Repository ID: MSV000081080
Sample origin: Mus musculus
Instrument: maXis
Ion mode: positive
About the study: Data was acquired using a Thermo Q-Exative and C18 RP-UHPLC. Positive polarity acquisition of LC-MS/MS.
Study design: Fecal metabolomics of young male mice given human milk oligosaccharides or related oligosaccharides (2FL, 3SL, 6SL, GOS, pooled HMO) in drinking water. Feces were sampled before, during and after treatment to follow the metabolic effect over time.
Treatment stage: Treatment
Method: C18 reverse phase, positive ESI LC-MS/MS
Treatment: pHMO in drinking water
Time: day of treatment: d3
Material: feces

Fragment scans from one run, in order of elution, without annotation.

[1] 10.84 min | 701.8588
373.2632;1 | 431.8112;1 | 433.3015;1 | 438.3197;2 | 447.3195;2 | 460.8360;1 | 621.4651;2 | 682.1766;2 | 682.8406;1 | 701.8599;100

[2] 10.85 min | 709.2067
172.1204;34 | 453.3174;55 | 482.3421;58 | 482.8513;32 | 511.3636;32 | 540.3974;40 | 667.4971;69 | 667.8324;100 | 668.1672;32 | 707.5048;31

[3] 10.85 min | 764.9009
497.3576;3 | 667.8247;3 | 709.5134;3 | 716.1991;17 | 716.5320;23 | 716.8681;10 | 717.2009;9 | 717.5355;3 | 745.5555;3 | 764.9011;100

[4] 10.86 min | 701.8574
117.0981;1 | 373.2616;1 | 375.2582;1 | 402.2861;1 | 433.3027;1 | 447.3236;2 | 496.3633;2 | 505.3656;1 | 621.4585;1 | 701.8571;100

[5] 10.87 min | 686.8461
389.2771;2 | 447.3216;2 | 505.3708;3 | 667.4961;10 | 667.8364;8 | 668.1619;4 | 668.4939;3 | 683.1952;2 | 683.5029;2 | 686.8436;100

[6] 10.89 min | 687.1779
389.2731;3 | 409.7988;3 | 438.3137;2 | 467.3376;2 | 496.8612;2 | 667.4913;6 | 667.8273;6 | 668.1692;3 | 685.5001;3 | 687.1785;100

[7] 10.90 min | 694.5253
117.0979;100 | 380.2643;47 | 389.2784;56 | 409.2926;40 | 431.3060;69 | 431.8053;71 | 438.3156;55 | 460.3272;39 | 467.3395;38 | 489.3489;39

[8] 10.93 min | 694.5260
117.0985;71 | 313.2189;71 | 375.2556;67 | 389.2696;77 | 409.2958;68 | 438.3159;69 | 447.3212;69 | 460.3313;67 | 460.8300;66 | 496.3663;100

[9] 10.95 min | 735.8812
408.2907;3 | 409.7838;4 | 447.3170;4 | 686.8419;10 | 687.1776;24 | 687.5177;19 | 687.8504;12 | 688.1798;7 | 716.5308;6 | 735.8823;100

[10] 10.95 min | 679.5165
313.2210;55 | 380.2719;82 | 389.2792;72 | 409.2922;92 | 438.3172;67 | 438.8171;78 | 447.3247;70 | 467.3401;100 | 467.8418;58 | 496.3615;87

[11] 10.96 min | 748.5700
463.3145;20 | 475.3350;17 | 533.3895;17 | 562.4053;17 | 701.5198;79 | 701.8549;100 | 702.1917;52 | 702.5270;40 | 745.5477;27 | 745.8845;16

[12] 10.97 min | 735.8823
366.2579;2 | 409.2904;2 | 686.8484;11 | 687.1793;12 | 687.5145;13 | 687.8464;7 | 688.1788;3 | 688.5138;2 | 716.2158;4 | 735.8819;100

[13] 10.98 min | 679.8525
380.2701;75 | 389.2758;64 | 409.2939;100 | 438.3150;84 | 447.3225;74 | 467.3379;50 | 467.8403;56 | 495.3544;43 | 496.3617;76 | 525.3865;52

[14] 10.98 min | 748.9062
331.2257;16 | 446.3149;16 | 453.3184;21 | 475.3381;16 | 701.5236;100 | 701.8564;58 | 702.1875;41 | 702.5329;29 | 702.8566;16 | 745.8924;15

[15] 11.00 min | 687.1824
380.2707;1 | 389.2774;1 | 409.2942;1 | 438.3152;2 | 438.8186;1 | 447.3235;1 | 467.3397;1 | 505.3691;1 | 679.5076;1 | 687.1837;100

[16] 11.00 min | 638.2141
89.0633;20 | 117.0989;17 | 381.2938;19 | 490.3361;18 | 532.0618;18 | 533.8563;20 | 554.9091;17 | 563.4048;18 | 620.9115;21 | 638.2161;100

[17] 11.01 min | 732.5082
511.3676;12 | 563.4132;10 | 598.4442;9 | 686.8453;68 | 687.1806;100 | 687.5175;54 | 687.8509;23 | 688.1885;19 | 730.5263;11 | 730.8755;14

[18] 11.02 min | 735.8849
467.3422;1 | 505.3742;1 | 511.3688;1 | 686.8469;4 | 687.1790;6 | 687.5158;6 | 687.8502;2 | 688.1880;2 | 733.5336;1 | 735.8850;100

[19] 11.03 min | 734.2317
395.2768;10 | 447.3207;14 | 482.3485;12 | 511.3727;15 | 686.8466;100 | 687.1803;80 | 687.5156;97 | 687.8553;36 | 688.1802;10 | 731.2220;10

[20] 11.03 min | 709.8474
674.7308;9 | 686.8472;82 | 687.1827;94 | 687.5153;100 | 687.8545;47 | 688.1882;14 | 706.1946;18 | 706.8613;12 | 707.5204;14 | 707.7601;13

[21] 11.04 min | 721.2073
322.2363;4 | 496.3556;6 | 518.3738;6 | 525.8799;4 | 621.4605;4 | 685.9868;4 | 701.5189;18 | 701.8525;16 | 702.1935;8 | 721.2069;100

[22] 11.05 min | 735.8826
117.1010;2 | 361.2416;2 | 424.3026;1 | 482.3444;2 | 686.8442;2 | 687.1854;8 | 687.5131;4 | 687.8549;2 | 733.7950;2 | 735.8840;100

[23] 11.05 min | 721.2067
380.2677;3 | 389.2693;4 | 447.3193;3 | 489.3504;3 | 491.3509;3 | 701.5256;4 | 701.8606;6 | 702.1837;4 | 702.5324;5 | 721.2053;100

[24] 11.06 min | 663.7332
313.2140;6 | 419.2988;7 | 475.3366;7 | 488.3481;7 | 563.3844;10 | 635.9717;6 | 648.2687;6 | 649.2711;9 | 660.5450;6 | 663.7319;100

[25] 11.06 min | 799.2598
186.1375;4 | 686.8535;11 | 687.1827;10 | 687.5125;4 | 735.8789;6 | 750.2218;8 | 750.5555;11 | 750.8947;25 | 751.2287;5 | 799.2591;100

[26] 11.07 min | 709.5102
686.8477;85 | 687.1779;100 | 687.5167;85 | 687.8479;46 | 688.1962;17 | 705.8565;22 | 706.1943;24 | 706.5271;77 | 706.8621;30 | 707.1999;18

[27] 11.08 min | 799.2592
133.0936;4 | 177.1260;4 | 576.4113;4 | 686.8567;5 | 687.1822;4 | 687.5132;7 | 735.8849;6 | 750.5591;10 | 750.8972;7 | 799.2613;100

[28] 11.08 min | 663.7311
226.9660;7 | 380.2654;10 | 392.9285;8 | 409.2908;7 | 467.3344;10 | 496.8556;8 | 526.8853;8 | 532.5657;7 | 662.1003;8 | 663.7368;100

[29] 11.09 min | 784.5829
467.3441;5 | 686.8498;6 | 720.8719;4 | 735.5466;14 | 735.8814;19 | 736.2206;15 | 736.5522;15 | 736.8812;7 | 765.2330;6 | 784.5840;100

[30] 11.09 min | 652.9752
117.0985;18 | 187.1310;12 | 417.7895;12 | 453.3251;18 | 482.3361;14 | 549.3882;14 | 570.4125;15 | 584.4369;20 | 650.2383;12 | 652.9758;100

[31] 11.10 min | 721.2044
115.0844;1 | 344.2403;2 | 373.7656;2 | 380.2756;1 | 389.2737;2 | 409.2944;2 | 447.3178;2 | 496.3526;1 | 525.3749;2 | 721.2048;100

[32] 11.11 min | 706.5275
342.2436;3 | 389.2712;4 | 409.2885;3 | 438.3148;4 | 674.4770;3 | 686.8414;22 | 687.1785;19 | 687.5109;11 | 687.8489;5 | 706.5275;100

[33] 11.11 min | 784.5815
410.2739;3 | 555.3948;2 | 687.1677;3 | 735.5431;7 | 735.8793;9 | 736.2139;11 | 736.5477;5 | 736.8729;7 | 764.8769;2 | 784.5809;100

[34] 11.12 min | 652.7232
377.2500;7 | 409.2910;7 | 502.3591;6 | 584.4085;8 | 592.4220;7 | 613.4273;7 | 613.9296;7 | 631.6107;6 | 633.4607;6 | 652.7242;100

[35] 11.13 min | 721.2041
373.2634;1 | 402.2837;1 | 409.2909;1 | 431.3055;2 | 438.3089;1 | 447.3210;1 | 460.3264;2 | 467.3303;1 | 489.3509;2 | 721.2050;100

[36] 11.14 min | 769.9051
505.3636;4 | 562.4152;3 | 720.8682;10 | 721.1985;14 | 721.5368;14 | 721.8744;5 | 722.2003;5 | 722.5479;3 | 766.2701;3 | 769.9063;100

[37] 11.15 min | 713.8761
233.1904;64 | 342.2409;56 | 402.2859;57 | 431.3077;66 | 438.3177;61 | 467.3322;57 | 489.3488;99 | 711.0151;71 | 711.2596;81 | 711.5176;100

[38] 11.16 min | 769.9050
389.2730;5 | 409.2957;4 | 475.3277;6 | 706.5425;3 | 720.8741;16 | 721.2037;19 | 721.5369;16 | 721.8687;9 | 750.5535;4 | 769.9058;100

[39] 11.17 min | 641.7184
359.2502;9 | 373.2531;9 | 402.2796;9 | 432.3020;12 | 461.3165;9 | 470.6647;9 | 512.8587;10 | 562.9075;14 | 638.4802;12 | 641.7173;100

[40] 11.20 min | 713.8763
322.2242;41 | 380.7759;40 | 402.2829;41 | 409.2910;55 | 438.3151;46 | 460.8302;40 | 467.8377;42 | 489.3466;50 | 711.2667;44 | 711.5183;100

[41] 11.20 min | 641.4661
90.9832;11 | 373.2555;12 | 389.2754;11 | 396.2609;18 | 424.3044;13 | 446.3123;11 | 467.3362;16 | 562.9114;14 | 639.3962;14 | 641.4637;100

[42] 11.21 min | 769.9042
380.2664;2 | 591.4409;2 | 591.9203;2 | 706.1839;3 | 720.8701;4 | 721.1997;9 | 721.5319;5 | 721.8669;3 | 722.2057;2 | 769.9041;100

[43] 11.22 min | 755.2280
351.2462;3 | 447.3175;3 | 706.1890;19 | 706.5261;22 | 706.8608;25 | 707.1943;11 | 707.5309;6 | 707.8714;4 | 735.8770;4 | 755.2269;100

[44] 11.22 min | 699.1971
117.0974;65 | 175.1446;65 | 380.2669;79 | 389.2762;66 | 409.2895;91 | 438.3153;84 | 438.8173;91 | 447.3195;100 | 554.4048;63 | 583.4244;78

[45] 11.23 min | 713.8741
373.2573;50 | 402.2813;61 | 431.3040;59 | 438.3145;75 | 460.8312;44 | 679.4997;52 | 700.2501;64 | 711.0187;81 | 711.2671;79 | 711.7692;100

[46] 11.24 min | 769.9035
388.2654;2 | 467.3307;2 | 482.3543;2 | 496.3674;2 | 706.1931;3 | 706.5197;2 | 720.8665;6 | 721.2017;5 | 721.5403;4 | 769.9053;100

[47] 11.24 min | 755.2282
424.3017;3 | 453.3178;3 | 482.8504;2 | 706.1936;10 | 706.5250;14 | 706.8619;16 | 707.1961;5 | 707.5226;4 | 711.5330;2 | 755.2278;100

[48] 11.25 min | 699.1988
117.0971;66 | 175.1449;80 | 351.2468;63 | 389.2716;62 | 409.2906;73 | 447.3212;89 | 467.3362;94 | 467.8392;67 | 496.3597;100 | 525.3822;73

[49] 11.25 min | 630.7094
132.1128;11 | 294.9475;10 | 302.2174;11 | 373.2628;10 | 495.0949;11 | 525.3835;14 | 526.9355;10 | 571.4083;11 | 584.4047;11 | 630.7068;100

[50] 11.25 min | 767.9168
447.3158;23 | 475.3394;25 | 496.8570;28 | 679.4932;21 | 706.5197;21 | 720.8677;74 | 721.2020;100 | 721.5340;37 | 721.8689;37 | 764.8816;25

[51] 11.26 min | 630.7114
101.0692;15 | 158.9777;22 | 221.0213;15 | 261.1524;12 | 403.2695;13 | 409.7899;12 | 425.2867;12 | 548.3831;16 | 569.3965;17 | 630.7069;100

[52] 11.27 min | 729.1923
705.6007;5 | 706.1923;66 | 706.5275;100 | 706.7692;4 | 706.8615;51 | 707.1950;33 | 707.5276;13 | 707.8615;5 | 725.8869;6 | 726.2053;4

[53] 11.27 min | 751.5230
157.1330;12 | 453.3201;11 | 482.3464;10 | 496.3593;10 | 569.4180;16 | 706.1928;99 | 706.5294;100 | 706.8614;71 | 707.1929;30 | 707.5297;22

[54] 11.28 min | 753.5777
175.1436;11 | 389.2734;10 | 409.2891;12 | 540.3935;11 | 706.1939;100 | 706.5264;87 | 706.8613;90 | 707.1945;30 | 707.5311;16 | 737.5464;15

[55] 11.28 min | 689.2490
87.0501;11 | 108.0883;14 | 157.1355;11 | 197.1256;11 | 371.2733;11 | 654.1415;10 | 686.8422;60 | 687.1802;72 | 687.5128;56 | 689.2499;100

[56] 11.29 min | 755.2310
172.1203;2 | 409.2889;2 | 453.3218;2 | 496.3573;3 | 569.4123;2 | 706.1915;6 | 706.5292;13 | 706.8685;6 | 707.1985;6 | 755.2324;100

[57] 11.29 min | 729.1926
706.1957;65 | 706.2860;6 | 706.5285;100 | 706.8641;54 | 706.9727;5 | 707.1967;33 | 707.5325;10 | 708.2241;7 | 725.5441;9 | 726.2141;10

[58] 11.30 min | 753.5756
424.3018;23 | 453.3246;16 | 467.3403;17 | 496.3629;15 | 706.1937;94 | 706.5306;100 | 706.8631;67 | 707.1998;35 | 707.5389;25 | 737.5569;19

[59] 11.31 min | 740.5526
438.8105;6 | 460.3238;7 | 505.3572;4 | 547.4024;4 | 720.8763;6 | 721.2099;8 | 721.5469;4 | 721.8815;6 | 736.7870;4 | 740.5524;100

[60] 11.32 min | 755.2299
424.2979;2 | 460.3248;2 | 467.3353;2 | 621.4572;2 | 706.1898;8 | 706.5253;10 | 706.8613;7 | 707.1979;3 | 707.5294;2 | 755.2314;100

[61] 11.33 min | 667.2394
343.2412;11 | 352.7375;11 | 381.2613;11 | 403.2839;10 | 453.8186;13 | 548.4012;10 | 662.9427;10 | 663.9786;22 | 664.4785;11 | 667.2352;100

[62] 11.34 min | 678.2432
157.1182;18 | 489.3671;16 | 511.3738;22 | 590.9346;17 | 592.9257;21 | 630.8573;15 | 648.8395;16 | 675.0771;16 | 676.6848;16 | 678.2427;100

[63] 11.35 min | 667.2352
87.0521;16 | 115.0828;10 | 197.1274;10 | 475.3427;15 | 540.8892;12 | 563.4062;11 | 584.9172;9 | 663.5233;9 | 664.4840;11 | 667.2355;100

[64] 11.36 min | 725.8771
372.2472;5 | 447.3178;6 | 467.3326;5 | 505.3691;5 | 525.8849;5 | 679.5073;5 | 706.1951;52 | 706.5256;40 | 706.8616;25 | 725.8768;100

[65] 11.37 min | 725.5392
389.2708;6 | 409.2927;10 | 467.3352;4 | 496.3604;4 | 554.9022;3 | 706.1907;19 | 706.5306;24 | 706.8618;12 | 722.2001;6 | 725.5405;100

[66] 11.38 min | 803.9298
439.3055;5 | 583.9420;4 | 740.2107;5 | 740.5692;5 | 754.8902;6 | 755.2350;18 | 755.5616;16 | 755.8998;8 | 756.5546;5 | 803.9283;100

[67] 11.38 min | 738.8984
175.1443;62 | 431.3050;94 | 438.3159;61 | 460.3304;58 | 735.8771;65 | 736.2214;69 | 736.5300;94 | 736.7885;100 | 737.0284;52 | 737.2810;51

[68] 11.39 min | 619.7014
87.0500;20 | 191.0177;16 | 225.0686;15 | 325.2500;18 | 343.2504;17 | 453.3124;16 | 467.3402;15 | 573.5306;15 | 615.9307;17 | 619.7028;100

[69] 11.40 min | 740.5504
375.2573;2 | 380.2674;2 | 409.2915;2 | 431.3066;1 | 433.3004;2 | 467.3379;2 | 496.3588;4 | 518.3741;2 | 679.4999;2 | 740.5519;100

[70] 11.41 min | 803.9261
175.1424;5 | 424.2947;5 | 439.2974;4 | 740.2100;6 | 754.8992;6 | 755.2269;15 | 755.5596;10 | 755.8905;10 | 756.2336;5 | 803.9286;100

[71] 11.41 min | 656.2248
430.9617;9 | 461.3037;10 | 504.3626;8 | 505.3674;10 | 519.8627;9 | 533.8851;13 | 556.7429;8 | 599.4243;15 | 621.4626;10 | 656.2270;100

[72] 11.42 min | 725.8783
380.2678;3 | 389.2769;2 | 409.2921;3 | 438.3148;2 | 438.8160;2 | 467.8463;2 | 496.3636;2 | 706.1942;3 | 706.5249;3 | 725.8788;100

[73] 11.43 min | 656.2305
133.0931;7 | 389.2801;7 | 449.3099;8 | 509.3622;8 | 545.9070;6 | 595.3943;7 | 630.1240;6 | 635.3748;6 | 653.4823;6 | 656.2283;100

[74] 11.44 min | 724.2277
331.2339;61 | 380.2766;82 | 409.2927;82 | 438.3149;89 | 447.3184;72 | 467.3392;100 | 467.8420;55 | 496.3692;58 | 505.3690;69 | 563.4090;59

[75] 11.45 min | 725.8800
117.0998;2 | 380.2713;2 | 389.2758;2 | 409.2985;3 | 438.3202;3 | 447.3188;3 | 467.3416;2 | 496.3643;2 | 679.5013;2 | 725.8802;100

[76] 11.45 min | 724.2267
409.2941;100 | 438.3150;71 | 438.8178;53 | 447.3231;75 | 467.3411;56 | 496.3633;56 | 525.3828;71 | 621.4545;41 | 679.5131;43 | 721.5403;42

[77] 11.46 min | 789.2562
351.2500;3 | 740.2230;14 | 740.5528;17 | 740.8842;12 | 741.2234;4 | 741.5651;3 | 753.5480;3 | 755.7162;3 | 784.6130;3 | 789.2584;100

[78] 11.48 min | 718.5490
351.2441;63 | 380.2717;70 | 380.7729;79 | 389.2747;100 | 409.2929;76 | 438.3124;86 | 447.3204;65 | 467.8398;56 | 496.3590;78 | 505.3678;65

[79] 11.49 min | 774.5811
424.3012;9 | 482.3395;11 | 709.5109;6 | 725.5477;24 | 725.8815;64 | 726.2111;46 | 726.5433;24 | 726.8873;10 | 743.8052;7 | 774.5816;100

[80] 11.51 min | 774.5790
467.8370;5 | 525.3840;3 | 725.5409;35 | 725.8792;28 | 726.2132;28 | 726.5493;16 | 726.8822;8 | 740.8704;3 | 770.9086;3 | 774.5807;100

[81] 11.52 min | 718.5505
380.2702;52 | 389.2779;47 | 409.2929;50 | 409.7956;60 | 438.3143;100 | 447.3211;40 | 467.3394;39 | 467.8436;57 | 525.3887;35 | 554.4054;35

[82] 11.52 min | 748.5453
725.5396;62 | 725.8796;100 | 726.2165;91 | 726.5520;31 | 726.8785;13 | 727.2227;9 | 744.9010;6 | 745.2343;9 | 745.5599;9 | 745.8913;11

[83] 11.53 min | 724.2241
331.2321;60 | 380.2701;67 | 438.3184;93 | 447.3223;100 | 467.3385;59 | 467.8402;61 | 496.3619;67 | 505.3663;78 | 621.4550;63 | 679.5045;76

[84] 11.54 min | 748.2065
722.8994;6 | 725.3763;6 | 725.5402;74 | 725.8776;100 | 726.0739;8 | 726.2097;76 | 726.5471;33 | 726.8738;9 | 727.2054;7 | 744.5483;11

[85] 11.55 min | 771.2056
409.2919;8 | 424.2995;9 | 453.3279;7 | 725.5438;58 | 725.8766;100 | 726.2094;66 | 726.5472;34 | 726.8760;11 | 769.2249;8 | 769.5819;8

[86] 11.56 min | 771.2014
417.2731;8 | 438.8178;8 | 725.5389;90 | 725.8773;100 | 725.9807;10 | 726.2060;82 | 726.5419;25 | 726.8846;10 | 768.8949;10 | 769.2194;8

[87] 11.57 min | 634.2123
158.9848;30 | 165.1113;20 | 285.1844;21 | 377.2375;21 | 395.7814;24 | 460.3142;21 | 489.8602;21 | 508.3423;22 | 513.7126;21 | 634.2166;100

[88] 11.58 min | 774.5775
424.2972;3 | 447.3230;3 | 496.3659;2 | 725.5406;8 | 725.8738;15 | 726.2089;10 | 726.5493;7 | 726.8793;4 | 727.2167;3 | 774.5760;100

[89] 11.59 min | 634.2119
158.9748;15 | 227.1191;13 | 334.9874;13 | 374.2511;11 | 417.2885;15 | 430.8181;13 | 561.1667;12 | 617.6188;12 | 632.4795;13 | 634.2123;100

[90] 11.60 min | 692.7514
79.0710;12 | 144.0904;11 | 374.2473;16 | 461.3429;13 | 481.3205;11 | 503.3392;13 | 521.3590;12 | 656.2392;14 | 677.8109;12 | 692.7528;100

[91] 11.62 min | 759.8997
115.0813;4 | 117.0984;4 | 460.3324;4 | 467.3378;4 | 583.4175;4 | 607.4418;4 | 634.9739;4 | 740.5525;4 | 740.8745;4 | 759.9011;100

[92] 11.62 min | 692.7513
221.0202;13 | 281.8804;12 | 409.2964;16 | 453.3299;15 | 475.3416;13 | 497.3621;14 | 553.3781;14 | 570.3964;14 | 657.9790;15 | 692.7471;100

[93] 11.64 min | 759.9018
233.1876;4 | 402.7848;3 | 460.3245;3 | 496.8585;4 | 518.3687;3 | 576.4141;3 | 665.4740;3 | 740.2140;4 | 741.5764;3 | 759.9005;100

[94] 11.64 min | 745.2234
273.1838;8 | 380.2669;11 | 389.2787;8 | 438.3191;8 | 496.3557;8 | 725.5364;37 | 725.8749;42 | 726.2094;36 | 726.5451;18 | 745.2234;100

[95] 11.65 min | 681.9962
197.1260;8 | 402.2980;8 | 519.3620;8 | 572.4213;7 | 577.4156;10 | 633.9651;9 | 649.4608;8 | 661.2371;9 | 678.5035;8 | 681.9971;100

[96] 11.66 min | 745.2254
186.1339;5 | 467.8380;5 | 496.3517;6 | 505.3773;5 | 704.2723;4 | 725.5400;16 | 725.8793;24 | 726.2109;14 | 729.0209;5 | 745.2250;100

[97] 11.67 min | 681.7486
380.7560;7 | 387.2696;8 | 403.2562;8 | 424.2960;7 | 438.3069;9 | 467.3390;7 | 475.8394;7 | 505.3711;9 | 660.7730;6 | 681.7444;100

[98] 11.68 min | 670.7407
323.2275;8 | 403.2707;8 | 577.4174;9 | 635.4634;8 | 653.6936;11 | 655.9778;9 | 667.2396;8 | 667.4418;13 | 668.0800;9 | 670.7388;100

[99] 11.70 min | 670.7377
103.0795;11 | 177.1239;8 | 395.2830;9 | 424.2965;9 | 475.3420;9 | 666.4459;8 | 667.4415;14 | 667.7449;9 | 668.4425;11 | 670.7400;100

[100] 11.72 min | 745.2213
186.1371;3 | 409.2934;5 | 409.7925;3 | 438.3115;3 | 447.3132;2 | 467.3357;2 | 612.4525;2 | 725.5405;3 | 725.8776;3 | 745.2213;100
